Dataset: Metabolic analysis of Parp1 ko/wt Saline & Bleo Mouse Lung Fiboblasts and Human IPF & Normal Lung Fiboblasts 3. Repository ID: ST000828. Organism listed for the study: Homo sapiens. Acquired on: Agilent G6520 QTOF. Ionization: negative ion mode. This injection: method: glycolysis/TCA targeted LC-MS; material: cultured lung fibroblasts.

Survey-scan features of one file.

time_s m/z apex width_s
1032 603.002 9.7e3 12
1032 587.027 6.6e3 13
1033 425.078 1.0e4 12
1036 404.013 5.7e3 13
1038 346.055 1.5e5 13
1038 419.987 8.0e3 11
1038 693.116 7.7e3 10
1039 275.087 1.1e4 15
1039 384.010 4.2e3 12
1039 421.985 3.6e3 13
1039 731.071 3.3e3 9
1040 670.091 5.2e3 9
1041 323.028 5.3e4 13
1041 247.041 3.8e3 22
1042 121.029 3.3e3 13
1043 254.978 3.4e3 10
1045 444.029 7.0e3 16
1047 421.002 3.9e3 9
1053 217.002 3.3e3 497
1054 154.939 4.5e3 9
1057 154.936 4.8e3 20
1062 174.946 2.6e4 35
1062 96.969 9.7e3 30
1062 352.858 4.3e3 26
1062 198.917 4.3e3 26
1062 168.990 4.3e3 27
1063 176.937 9.8e3 25
1064 194.945 9.3e3 27
1064 216.927 9.3e3 27
1065 314.899 4.3e3 23
1066 232.902 1.4e4 28
1066 330.879 7.1e3 24
1066 234.910 5.4e3 27
1066 558.062 3.5e3 42
1070 466.809 3.4e3 22
1071 368.833 4.1e3 27
1074 170.902 3.9e3 36
1080 991.485 3.7e3 15
1081 991.683 3.4e3 14
1082 134.894 9.4e3 17
1083 136.892 4.3e3 13
1084 785.030 3.8e3 11
1085 611.143 1.2e5 14
1086 649.098 3.6e4 14
1086 305.067 2.2e4 14
1086 633.124 1.2e4 14
1086 671.081 6.8e3 15
1086 725.010 3.9e3 15
1088 687.054 1.0e4 14
1088 709.036 3.5e3 14
1096 362.049 6.3e4 13
1098 400.005 8.7e3 13
1099 435.982 4.3e3 15
1104 247.041 5.5e3 63
1105 173.005 3.6e3 37
1117 369.020 6.3e3 18
1117 442.952 3.4e3 19
1118 347.039 1.4e5 15
1118 384.994 2.7e4 17
1118 695.084 8.1e3 11
1118 420.971 6.4e3 18
1118 458.926 5.5e3 18
1119 733.040 5.7e3 12
1123 353.003 3.8e3 12
1136 271.998 4.1e3 15
1145 191.019 1.6e5 14
1145 197.039 1.9e4 14
1145 228.978 5.0e3 12
1148 111.008 7.7e3 14
1150 579.024 5.8e3 11
1151 129.018 7.1e3 15
1153 173.006 8.2e3 22
1173 156.990 4.8e3 202
1188 426.020 1.7e4 13
1188 463.976 5.3e3 13
1208 173.004 3.6e3 18
1218 338.989 7.5e3 15
1218 376.943 3.7e3 14
1233 249.036 3.5e3 298
1347 210.923 3.4e3 184
1462 980.016 1.4e6 20
1462 1040.039 1.5e5 4
1462 1030.013 8.2e3 7
1462 1062.017 4.5e3 6
1463 996.013 4.2e5 4
1463 119.035 2.3e5 4
1463 955.971 2.1e5 6
1463 805.985 2.0e5 5
1463 705.991 3.0e4 5
1463 982.996 2.9e4 3
1463 880.021 2.7e4 5
1463 966.997 2.6e4 4
1463 727.992 2.5e4 4
1463 141.016 2.4e4 5
1463 965.999 2.1e4 20
1463 896.016 2.0e4 4
1463 827.985 8.9e3 4
1463 1176.236 8.6e3 4
1463 283.263 6.9e3 7
1463 855.975 6.8e3 6
1463 1033.987 6.6e3 6
1463 691.975 5.6e3 4
1463 581.957 4.9e3 4
1463 605.998 4.4e3 4
1463 959.991 4.3e3 7
1463 978.976 4.0e3 6
1464 59.014 7.0e3 6
1468 174.954 3.3e3 208
1477 210.928 3.8e3 169
1577 208.934 7.6e3 329
1583 210.929 4.1e3 103
1595 232.923 6.5e3 468
1600 172.957 2.7e4 458
1600 136.935 3.6e3 345
1605 173.957 3.5e3 350
1606 154.946 1.4e4 386
1627 241.216 4.7e3 48
1633 311.168 3.8e3 173
1647 673.479 4.1e3 39
1657 747.514 3.3e3 28
1724 217.002 3.3e3 422
1775 249.035 5.0e3 152
1830 119.036 3.6e5 5
1830 805.984 1.3e5 5
1830 1040.038 1.1e5 5
1830 880.020 1.4e4 6
1830 855.976 1.4e4 7
1830 939.998 1.3e4 5
1830 151.054 6.5e3 6
1831 996.011 3.0e5 5
1831 982.995 2.4e4 5
1831 966.995 2.3e4 5
1831 727.992 2.2e4 5
1831 896.015 1.2e4 5
1831 827.985 7.6e3 5
1831 581.956 5.0e3 5
1831 1176.234 3.9e3 4
1831 706.993 3.6e3 6
1838 996.011 6.1e5 4
1838 119.036 4.3e5 5
1838 805.984 1.5e5 5
1838 1040.037 7.8e4 5
1838 982.992 4.2e4 4
1838 727.992 4.0e4 4
1838 966.994 3.7e4 5
1838 705.990 2.8e4 5
1838 896.016 2.4e4 4
1838 141.016 1.4e4 9
1838 827.985 1.3e4 5
1838 939.999 1.2e4 5
1838 261.059 9.6e3 6
1838 581.957 8.6e3 4
1838 1176.232 7.5e3 4
1838 151.054 5.4e3 4
1838 691.974 5.2e3 5
1838 605.997 4.6e3 9
1838 281.247 4.0e3 6
1838 227.201 3.8e3 20
1838 796.021 3.7e3 5
1838 253.217 3.3e3 7
